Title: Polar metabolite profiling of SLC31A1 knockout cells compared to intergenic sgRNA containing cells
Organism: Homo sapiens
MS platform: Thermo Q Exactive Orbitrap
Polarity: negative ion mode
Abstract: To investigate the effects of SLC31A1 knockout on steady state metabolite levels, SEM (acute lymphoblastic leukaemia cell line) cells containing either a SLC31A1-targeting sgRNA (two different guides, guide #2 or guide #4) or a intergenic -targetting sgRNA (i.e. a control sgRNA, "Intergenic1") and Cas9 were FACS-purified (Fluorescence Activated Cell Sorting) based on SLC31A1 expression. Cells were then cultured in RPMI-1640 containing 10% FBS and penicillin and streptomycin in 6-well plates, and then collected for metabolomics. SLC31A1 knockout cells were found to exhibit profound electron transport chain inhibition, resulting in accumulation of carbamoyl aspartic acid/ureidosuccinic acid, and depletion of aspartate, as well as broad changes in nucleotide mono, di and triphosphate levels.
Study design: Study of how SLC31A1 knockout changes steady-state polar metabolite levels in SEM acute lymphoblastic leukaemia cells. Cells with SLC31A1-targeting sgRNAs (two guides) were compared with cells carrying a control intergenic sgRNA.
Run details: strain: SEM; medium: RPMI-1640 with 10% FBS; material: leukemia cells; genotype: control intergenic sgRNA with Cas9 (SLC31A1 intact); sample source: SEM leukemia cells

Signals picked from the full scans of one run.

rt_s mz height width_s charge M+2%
212 122.007 5.0e6 37 - -
213 138.986 2.8e6 7 - -
214 136.994 5.6e6 9 - -
218 136.994 6.1e6 10 - -
219 169.992 2.4e7 8 - -
221 107.991 3.1e6 6 - -
222 110.991 2.0e7 10 - -
226 124.994 5.8e6 14 - -
226 136.004 2.9e6 15 - -
227 136.994 5.9e6 21 - -
228 427.940 8.7e7 30 - -
228 428.932 6.3e7 30 1 -
228 292.964 3.3e7 32 - -
228 854.888 6.4e6 22 1 35
228 339.961 4.1e6 29 1 15
229 426.907 3.3e6 26 - -
230 228.951 1.2e7 38 - -
230 94.980 5.0e6 31 - -
230 294.960 4.2e6 34 - -
231 186.957 6.3e6 38 - -
231 340.953 4.0e6 31 - -
232 110.991 2.7e7 10 - -
232 293.968 4.4e6 29 - -
232 156.959 3.5e6 36 - -
234 426.937 5.0e8 31 - -
234 154.963 3.6e7 41 - -
234 338.958 3.2e7 30 - -
234 126.968 1.6e7 40 1 -
234 142.963 9.6e6 33 - -
234 123.009 5.7e6 36 1 -
234 161.989 5.5e6 15 - -
234 289.954 4.7e6 32 1 -
234 136.004 3.5e6 15 - -
234 430.927 2.6e6 32 - -
235 117.019 6.5e6 7 - -
235 170.958 4.2e6 37 - -
235 291.956 3.5e6 33 - -
235 114.968 3.2e6 41 - -
236 184.961 6.9e7 38 1 -
237 822.914 1.1e7 28 - -
237 382.947 4.9e6 38 1 -
237 155.966 2.7e6 44 - -
239 169.992 3.6e7 17 - -
239 110.991 3.6e7 7 - -
242 145.014 7.3e6 11 - -
243 153.992 5.6e6 23 - -
244 139.989 9.9e6 8 - -
244 823.916 4.4e6 26 1 -
246 145.014 7.0e6 7 - -
246 394.749 2.7e6 15 - -
247 153.992 6.6e6 6 - -
249 151.981 5.3e6 23 - -
249 127.004 2.5e6 17 - -
250 139.989 1.3e7 6 - -
250 87.996 2.6e6 9 - -
253 618.957 4.7e6 23 - -
253 87.996 3.4e6 6 - -
253 226.009 2.7e6 8 - -
254 169.992 8.2e7 15 - -
254 257.868 4.7e6 17 - -
254 395.167 3.3e6 24 - -
254 395.007 3.0e6 21 - -
255 395.178 3.9e6 11 - -
257 152.984 2.5e6 31 - -
258 87.885 1.2e7 14 - -
259 94.996 2.4e6 13 - -
263 87.885 1.6e7 6 - -
263 153.993 7.9e6 18 - -
263 394.930 5.9e6 17 - -
263 138.980 2.4e6 22 - -
265 139.989 2.4e7 15 - -
265 153.992 8.6e6 24 - -
266 246.985 2.9e6 28 - -
267 110.991 6.6e7 28 - -
268 226.009 5.3e6 37 - -
268 94.996 3.9e6 15 - -
269 106.996 5.2e6 22 - -
270 139.989 2.3e7 6 - -
271 394.756 6.1e6 31 - -
271 352.981 2.9e6 17 - -
273 243.985 2.5e6 28 - -
275 247.977 3.0e6 18 - -
275 215.988 2.5e6 17 - -
276 156.001 2.7e6 61 - -
276 140.990 2.6e6 47 - -
277 394.986 1.5e7 64 - -
278 168.984 1.7e7 79 - -
279 87.885 2.4e7 24 - -
279 257.866 4.1e6 18 - -
279 154.996 3.7e6 25 - -
281 154.985 1.1e7 70 - -
281 350.964 2.5e6 11 - -
282 87.997 6.5e6 26 - -
282 123.986 3.6e6 79 - -
282 88.106 2.7e6 54 - -
283 274.980 1.2e7 63 - -
283 214.987 5.4e6 52 - -
284 352.971 1.3e7 65 - -
284 258.089 7.7e6 30 - -
285 232.993 4.9e6 40 - -
